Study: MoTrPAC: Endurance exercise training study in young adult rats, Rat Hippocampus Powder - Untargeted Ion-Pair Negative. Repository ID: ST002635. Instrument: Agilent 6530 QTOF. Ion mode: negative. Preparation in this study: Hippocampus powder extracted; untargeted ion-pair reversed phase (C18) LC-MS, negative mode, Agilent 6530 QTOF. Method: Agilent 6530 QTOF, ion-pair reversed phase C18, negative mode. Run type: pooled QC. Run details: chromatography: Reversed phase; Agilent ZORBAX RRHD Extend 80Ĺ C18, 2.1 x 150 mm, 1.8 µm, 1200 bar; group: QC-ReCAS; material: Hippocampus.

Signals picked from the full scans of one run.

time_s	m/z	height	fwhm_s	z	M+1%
784	765.051	8.2e2	8	-	-
784	775.046	8.0e2	17	-	-
784	913.040	7.7e2	15	-	-
784	929.060	7.4e2	12	-	-
784	985.004	7.2e2	15	-	-
784	639.061	7.0e2	8	-	-
785	693.047	1.2e3	11	-	-
785	251.096	1.2e3	6	-	-
785	919.027	8.1e2	13	-	-
785	863.047	8.0e2	5	-	-
785	405.265	7.6e2	13	-	-
785	697.055	7.5e2	9	-	-
785	496.273	7.4e2	5	-	-
785	581.034	7.3e2	13	-	-
785	714.048	7.0e2	7	-	-
786	747.045	1.3e3	8	-	-
786	607.035	9.4e2	14	-	-
786	649.025	8.7e2	7	-	-
786	677.034	8.0e2	18	-	-
786	897.033	6.5e2	9	-	-
786	385.271	5.8e2	5	-	-
787	757.038	1.1e3	5	-	-
787	833.053	9.8e2	12	-	-
787	713.023	9.4e2	6	-	-
787	855.048	9.1e2	8	-	-
787	821.045	9.1e2	12	-	-
787	789.025	8.2e2	16	-	-
787	893.050	8.0e2	9	-	-
787	653.052	7.8e2	9	-	-
787	469.028	7.7e2	31	-	-
787	987.046	7.3e2	8	-	-
787	627.035	7.3e2	12	-	-
787	1108.096	6.8e2	10	-	-
787	955.074	6.3e2	13	-	-
788	715.041	1.3e3	13	-	-
788	789.043	1.2e3	10	-	-
788	703.046	1.2e3	8	-	-
788	835.043	1.1e3	20	-	-
788	467.301	1.0e3	8	-	-
788	754.035	9.9e2	12	-	-
788	681.029	9.5e2	9	-	-
788	773.036	8.9e2	6	-	-
788	609.039	8.6e2	6	-	-
788	593.018	8.3e2	23	-	-
788	664.040	7.5e2	9	-	-
788	947.049	6.9e2	7	-	-
788	933.047	6.8e2	15	-	-
788	806.040	6.6e2	8	-	-
788	554.003	6.4e2	13	-	-
789	691.038	9.4e2	7	-	-
789	889.049	8.8e2	12	-	-
789	699.036	8.1e2	12	-	-
789	593.035	7.3e2	10	-	-
789	738.038	7.1e2	7	-	-
789	890.033	7.0e2	7	-	-
789	457.182	6.7e2	4	-	-
789	770.034	5.5e2	10	-	-
790	375.180	1.6e3	6	-	-
790	378.154	1.4e3	8	-	-
790	601.031	1.1e3	7	-	-
790	356.171	1.0e3	6	-	-
790	786.051	6.6e2	11	-	-
790	923.026	6.3e2	9	-	-
790	672.032	5.9e2	9	-	-
790	1004.000	5.7e2	13	-	-
791	743.048	1.3e3	11	-	-
791	737.047	1.1e3	14	-	-
791	689.046	9.8e2	11	-	-
791	643.032	8.9e2	11	-	-
791	899.038	8.8e2	9	-	-
791	851.046	8.8e2	6	-	-
791	901.078	6.9e2	11	-	-
791	784.046	5.9e2	14	-	-
792	645.032	1.2e3	23	-	-
792	867.043	1.1e3	24	-	-
792	751.037	1.0e3	11	-	-
792	665.049	8.3e2	7	-	-
792	619.030	7.2e2	10	-	-
792	625.049	6.5e2	8	-	-
793	775.041	1.2e3	7	-	-
793	885.044	1.2e3	17	-	-
793	807.043	8.8e2	7	-	-
793	597.025	8.6e2	7	-	-
793	909.045	6.7e2	10	-	-
793	472.006	6.7e2	5	-	-
794	727.032	1.3e3	13	-	-
794	777.036	1.0e3	8	-	-
794	781.049	9.5e2	25	-	-
794	917.037	8.7e2	13	-	-
794	686.037	7.1e2	7	-	-
795	743.033	1.1e3	6	-	-
795	911.056	9.9e2	10	-	-
795	857.028	8.4e2	6	-	-
795	672.043	6.9e2	18	-	-
795	772.046	6.7e2	8	-	-
795	822.035	6.1e2	7	-	-
796	819.044	1.2e3	21	-	-
796	795.043	1.2e3	27	-	-
796	855.033	9.9e2	7	-	-
796	694.036	7.7e2	11	-	-
